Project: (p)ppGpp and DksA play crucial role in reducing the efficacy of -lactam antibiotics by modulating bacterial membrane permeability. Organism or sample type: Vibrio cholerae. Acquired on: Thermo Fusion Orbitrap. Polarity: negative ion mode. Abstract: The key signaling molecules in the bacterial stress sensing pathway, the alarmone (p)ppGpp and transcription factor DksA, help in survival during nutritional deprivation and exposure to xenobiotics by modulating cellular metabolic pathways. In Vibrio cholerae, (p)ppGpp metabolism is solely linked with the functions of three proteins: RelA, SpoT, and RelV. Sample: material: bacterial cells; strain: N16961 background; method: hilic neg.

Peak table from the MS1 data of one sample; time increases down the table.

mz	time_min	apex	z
364.7731	5.25	5.1e3	-
285.2712	5.25	5.0e3	-
612.4554	5.25	4.9e3	-
133.0505	5.25	4.8e3	-
374.6870	5.25	4.6e3	-
135.9208	5.28	3.3e4	-
247.0405	5.28	1.6e4	-
209.0667	5.28	1.4e4	-
314.7259	5.28	1.3e4	-
187.0098	5.28	9.1e3	-
121.9439	5.28	7.6e3	-
162.9398	5.28	7.4e3	-
300.7491	5.28	6.9e3	-
311.0999	5.28	6.8e3	-
680.4283	5.28	6.6e3	-
694.4042	5.28	6.5e3	-
386.6664	5.28	6.5e3	-
404.6324	5.28	6.3e3	-
604.4983	5.28	6.2e3	-
262.7592	5.28	6.1e3	-
264.8428	5.28	5.9e3	-
509.6628	5.28	5.9e3	-
459.2029	5.28	5.6e3	-
464.5878	5.28	5.6e3	-
300.7541	5.28	5.4e3	-
128.0045	5.28	5.2e3	-
248.0442	5.28	4.9e3	-
232.9755	5.31	2.6e4	-
175.0724	5.31	1.1e4	-
134.9255	5.31	6.6e3	-
472.6066	5.31	6.4e3	-
123.0279	5.31	6.3e3	-
173.0042	5.31	6.2e3	-
398.8464	5.31	5.5e3	-
272.0626	5.31	4.7e3	-
470.6094	5.31	4.7e3	-
328.1074	5.34	1.3e4	-
137.9178	5.34	1.2e4	-
390.6611	5.34	7.6e3	-
856.9784	5.34	6.5e3	2
203.0231	5.34	6.1e3	-
193.8156	5.34	6.0e3	-
494.6538	5.34	4.8e3	-
97.0657	5.37	4.6e4	-
157.1233	5.37	4.2e4	-
223.0015	5.37	2.4e4	-
296.9342	5.37	1.4e4	-
244.0676	5.37	8.6e3	-
298.9110	5.37	5.2e3	-
224.8241	5.37	4.9e3	-
105.0192	5.40	3.7e4	-
204.0336	5.40	1.4e4	-
99.0084	5.40	8.5e3	-
310.9943	5.40	8.2e3	-
324.9137	5.40	8.1e3	-
272.8745	5.40	6.2e3	-
402.1176	5.40	5.1e3	-
412.8620	5.40	4.9e3	-
91.0035	5.43	2.5e4	-
500.6578	5.43	1.3e4	-
187.1088	5.43	1.2e4	-
986.4782	5.43	9.7e3	2
420.2507	5.43	6.6e3	-
260.9804	5.43	6.0e3	-
244.7875	5.43	6.0e3	-
136.8629	5.43	5.4e3	-
284.8062	5.43	5.1e3	-
354.7443	5.43	4.8e3	-
388.8176	5.43	4.7e3	-
242.0519	5.46	4.9e4	-
146.0821	5.46	4.5e4	-
237.0915	5.46	2.6e4	-
227.0329	5.46	1.4e4	-
296.1353	5.46	1.4e4	-
190.0042	5.46	1.3e4	-
280.8117	5.46	1.2e4	-
85.0293	5.46	1.2e4	-
169.8771	5.46	9.4e3	-
326.1459	5.46	9.0e3	-
261.9788	5.46	8.1e3	-
117.0555	5.46	7.8e3	-
326.1104	5.46	7.6e3	-
356.7416	5.46	7.5e3	-
499.6497	5.46	6.7e3	-
92.0252	5.46	6.6e3	-
412.7082	5.46	5.4e3	-
266.8349	5.46	5.0e3	-
269.0881	5.46	4.8e3	-
977.4964	5.49	2.5e4	2
214.0488	5.49	2.4e4	-
190.0370	5.49	1.9e4	-
299.0111	5.49	1.6e4	-
359.1198	5.49	1.4e4	-
304.8562	5.49	1.2e4	-
200.0331	5.49	1.2e4	-
992.5503	5.49	1.2e4	2
282.8089	5.49	1.1e4	-
216.0514	5.49	8.7e3	-
306.8535	5.49	7.8e3	-
996.4740	5.49	7.3e3	2
216.9078	5.49	6.6e3	-
146.0457	5.49	6.4e3	-
222.0620	5.49	6.3e3	-
220.9960	5.49	6.0e3	-
987.9791	5.49	6.0e3	-
229.0299	5.49	5.7e3	-
206.8790	5.49	5.4e3	-
316.8825	5.49	5.2e3	-
969.5084	5.49	5.1e3	-
143.0348	5.52	4.0e4	-
239.0774	5.52	3.9e4	-
225.0616	5.52	2.8e4	-
966.5156	5.52	1.9e4	2
314.8850	5.52	1.4e4	-
888.9681	5.52	1.3e4	2
187.0976	5.52	1.2e4	-
240.9524	5.52	1.2e4	-
337.0545	5.52	1.0e4	-
255.9965	5.52	1.0e4	-
943.4647	5.52	9.5e3	2
258.9824	5.52	6.8e3	-
198.0748	5.52	6.2e3	-
125.0242	5.52	5.7e3	-
313.0100	5.52	5.5e3	-
329.9293	5.52	5.2e3	-
362.8981	5.52	5.2e3	-
291.0275	5.52	5.0e3	-
161.0454	5.55	4.8e4	1
295.0673	5.55	4.1e4	-
188.9362	5.55	3.7e4	-
131.0348	5.55	3.0e4	-
253.9993	5.55	2.6e4	-
360.1302	5.55	2.2e4	-
212.9808	5.55	2.2e4	-
278.0438	5.55	2.1e4	-
327.9320	5.55	8.3e3	-
230.9235	5.55	7.3e3	-
200.0565	5.55	7.1e3	-
264.0282	5.55	7.0e3	-
244.1304	5.55	6.7e3	-
415.2201	5.55	5.4e3	-
364.8953	5.55	5.3e3	-
185.0819	5.55	5.3e3	-
300.9646	5.55	5.2e3	-
151.0610	5.55	5.2e3	-
380.7860	5.55	5.2e3	-
98.9667	5.58	2.3e4	-
236.9714	5.58	1.5e4	-
213.0172	5.58	9.7e3	-
338.9294	5.58	9.7e3	-
378.7888	5.58	4.8e3	-
318.9759	5.61	4.7e4	-
276.9885	5.61	4.1e4	-
144.9732	5.61	3.1e4	-
343.0204	5.61	2.1e4	-
320.9731	5.61	1.8e4	-
468.8381	5.61	1.6e4	-
392.9085	5.61	1.3e4	-
394.9056	5.61	1.2e4	-
466.8410	5.61	1.2e4	-
416.9530	5.61	1.1e4	-
303.0020	5.61	7.7e3	-
194.9556	5.61	6.5e3	-
99.0081	5.61	6.3e3	-
450.8671	5.61	5.1e3	-
180.0877	5.61	5.0e3	-
99.0450	5.61	4.8e3	-
328.9007	5.64	8.9e3	-
205.0830	5.64	7.8e3	-
212.0331	5.64	6.3e3	-
231.9786	5.64	4.8e3	-
159.0774	5.67	4.6e4	-
201.0255	5.67	4.1e4	1
338.7754	5.67	1.1e4	-
240.7982	5.67	1.1e4	-
203.0561	5.67	9.8e3	-
165.0406	5.67	9.7e3	-
360.8227	5.67	8.7e3	-
322.8014	5.67	7.4e3	-
322.9555	5.67	5.2e3	-
224.8242	5.67	5.1e3	-
113.0606	5.67	4.9e3	-
116.9723	5.70	4.5e4	-
234.9759	5.70	3.9e4	-
105.0192	5.70	3.6e4	-
119.0168	5.70	2.6e4	-
192.9586	5.70	1.8e4	-
118.9693	5.70	1.6e4	-
312.7337	5.70	1.3e4	-
532.2627	5.70	1.2e4	-
388.6637	5.70	1.1e4	-
224.1656	5.70	9.6e3	-
336.7781	5.70	9.3e3	-
298.7569	5.70	8.9e3	-
172.9579	5.70	8.6e3	-
145.0141	5.70	8.1e3	-
372.6895	5.70	7.1e3	-
146.9658	5.70	7.0e3	-
412.7082	5.70	6.8e3	-
396.7341	5.70	6.3e3	-
